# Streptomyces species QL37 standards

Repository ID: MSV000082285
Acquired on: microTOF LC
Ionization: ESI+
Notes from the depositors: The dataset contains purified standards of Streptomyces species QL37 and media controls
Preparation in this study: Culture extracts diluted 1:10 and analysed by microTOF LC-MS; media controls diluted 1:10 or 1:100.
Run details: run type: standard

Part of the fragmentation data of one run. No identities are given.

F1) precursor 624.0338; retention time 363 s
> [289.9467,21]
> [331.9571,31]
> [393.9717,45]
> [413.9760,25]
> [415.9716,23]
> [455.9880,34]
> [475.9942,37]
> [477.9886,59]
> [540.0052,144]
> [541.0091,24]
> [558.0141,49]
> [622.0283,999]

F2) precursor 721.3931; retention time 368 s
> [173.0781,108]
> [174.0832,8]
> [193.0527,5]
> [303.0853,6]
> [321.0976,78]
> [322.0988,13]
> [429.2250,20]
> [430.2331,6]
> [447.2367,212]
> [448.2412,49]
> [449.2402,6]
> [469.1082,27]
> [595.2534,165]
> [596.2579,72]
> [597.2607,13]
> [719.3801,14]
> [721.3942,999]

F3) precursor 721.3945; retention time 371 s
> [173.0783,72]
> [174.0801,7]
> [303.0870,12]
> [321.0962,51]
> [322.0990,8]
> [429.2267,27]
> [430.2237,6]
> [447.2365,194]
> [448.2393,46]
> [449.2400,7]
> [469.1148,11]
> [595.2530,137]
> [596.2558,47]
> [597.2577,7]
> [721.3951,999]

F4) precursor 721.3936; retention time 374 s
> [173.0782,52]
> [321.0950,24]
> [322.0947,7]
> [429.2226,28]
> [430.2259,10]
> [447.2372,152]
> [448.2408,30]
> [449.2353,10]
> [469.1034,7]
> [595.2533,103]
> [596.2570,45]
> [721.3949,999]

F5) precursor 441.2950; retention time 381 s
> [315.1563,85]
> [441.2961,999]

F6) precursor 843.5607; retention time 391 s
> [184.0669,41]
> [287.1905,48]
> [342.7052,42]
> [368.4066,49]
> [417.1067,28]
> [440.2690,44]
> [475.3007,35]
> [513.3328,73]
> [567.0573,54]
> [727.9810,79]
> [756.4791,38]
> [756.9907,32]
> [762.5220,96]
> [764.8817,29]
> [829.8839,46]
> [841.0974,35]
> [841.5767,169]
> [843.5533,999]

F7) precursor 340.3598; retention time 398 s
> [320.0958,66]
> [340.3598,999]

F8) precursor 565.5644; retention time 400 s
> [281.2975,98]
> [282.2831,999]
> [283.2853,214]
> [284.2900,159]
> [299.3038,106]
> [300.3003,34]
> [309.3296,96]
> [310.3154,687]
> [311.3112,312]
> [312.3246,62]
> [327.3413,69]
> [328.3480,37]
> [562.3408,40]
> [562.5394,21]

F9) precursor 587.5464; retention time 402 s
> [565.3693,17]
> [584.3889,23]
> [584.5248,29]
> [585.4447,195]
> [587.5474,999]

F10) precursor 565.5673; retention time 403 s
> [281.2933,272]
> [282.2832,999]
> [283.2802,252]
> [284.2988,389]
> [299.3062,242]
> [302.3171,55]
> [309.3340,161]
> [310.3112,875]
> [311.3056,426]
> [312.3190,142]
> [313.3147,63]
> [327.3474,118]
> [328.3529,89]
> [441.7995,76]
> [561.3294,67]
> [562.3297,185]

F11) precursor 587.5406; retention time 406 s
> [139.0721,67]
> [474.3028,51]
> [558.0244,44]
> [585.4598,146]
> [587.5401,999]

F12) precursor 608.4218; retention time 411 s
> [588.3926,57]
> [605.4157,130]
> [606.4649,59]
> [608.4210,999]

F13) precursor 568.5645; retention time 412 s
> [102.0882,46]
> [256.2751,65]
> [282.2815,249]
> [283.2628,236]
> [284.2995,679]
> [285.3037,76]
> [302.3223,117]
> [310.3189,217]
> [311.2987,436]
> [312.3161,362]
> [313.3321,99]
> [328.3393,79]
> [330.3528,53]
> [435.0295,143]
> [565.4256,51]
> [566.5640,56]
> [568.5704,999]

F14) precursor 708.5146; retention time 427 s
> [147.1139,43]
> [307.1212,42]
> [327.0768,52]
> [363.1707,36]
> [383.1371,97]
> [384.1390,28]
> [439.2065,247]
> [440.2035,57]
> [495.2632,999]
> [496.2720,268]
> [497.2801,42]
> [551.3282,669]
> [552.3317,325]
> [553.3314,74]
> [607.3903,338]
> [608.3991,187]
> [609.4071,28]
> [644.5247,30]
> [663.4601,126]
> [664.4542,47]

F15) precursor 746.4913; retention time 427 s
> [327.0835,32]
> [383.1468,94]
> [384.1494,27]
> [439.2021,250]
> [440.2061,76]
> [495.2649,999]
> [496.2717,323]
> [497.2733,66]
> [551.3307,685]
> [552.3313,247]
> [553.3388,49]
> [607.3918,276]
> [608.3958,124]
> [609.4034,27]
> [663.4571,52]
> [664.4646,31]

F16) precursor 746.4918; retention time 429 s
> [84.0462,20]
> [251.0406,22]
> [327.0778,36]
> [383.1427,67]
> [384.1510,20]
> [439.2013,281]
> [440.2070,71]
> [495.2625,999]
> [496.2688,290]
> [497.2691,52]
> [551.3289,711]
> [552.3275,334]
> [553.3376,66]
> [607.3888,342]
> [608.3986,99]
> [609.4082,35]
> [663.4532,79]
> [664.4564,22]

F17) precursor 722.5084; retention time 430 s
> [327.0815,22]
> [439.2006,55]
> [495.2630,158]
> [496.2686,35]
> [551.3303,104]
> [552.3282,52]
> [607.4014,45]
> [608.4023,31]
> [685.4332,999]
> [686.4404,238]

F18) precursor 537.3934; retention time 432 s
> [256.2705,162]
> [282.2864,148]
> [283.2777,170]
> [299.3090,117]
> [300.3089,90]
> [311.3039,129]
> [367.8010,88]
> [425.8269,88]
> [439.8225,84]
> [441.8024,357]
> [442.8064,217]
> [443.7844,78]
> [444.8086,53]
> [459.8069,125]
> [460.8119,127]
> [461.8056,62]
> [475.8291,80]
> [477.8342,94]
> [478.8454,70]
> [493.8268,107]
> [495.8286,107]
> [497.8651,82]
> [499.2726,51]
> [537.3932,999]

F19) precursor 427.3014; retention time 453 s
> [425.2966,49]
> [427.3036,999]

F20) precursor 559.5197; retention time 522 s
> [443.8180,9]
> [460.7890,8]
> [512.0657,10]
> [515.3113,9]
> [516.3189,8]
> [557.5035,6]
> [559.5191,999]

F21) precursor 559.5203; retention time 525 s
> [515.3145,27]
> [556.4885,7]
> [559.5198,999]

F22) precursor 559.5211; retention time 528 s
> [443.8136,12]
> [457.2782,11]
> [496.8217,15]
> [515.3171,17]
> [536.4385,12]
> [559.5220,999]

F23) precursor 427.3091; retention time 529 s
> [311.3059,54]
> [427.3068,999]

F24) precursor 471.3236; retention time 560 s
> [469.3091,142]
> [471.3267,999]
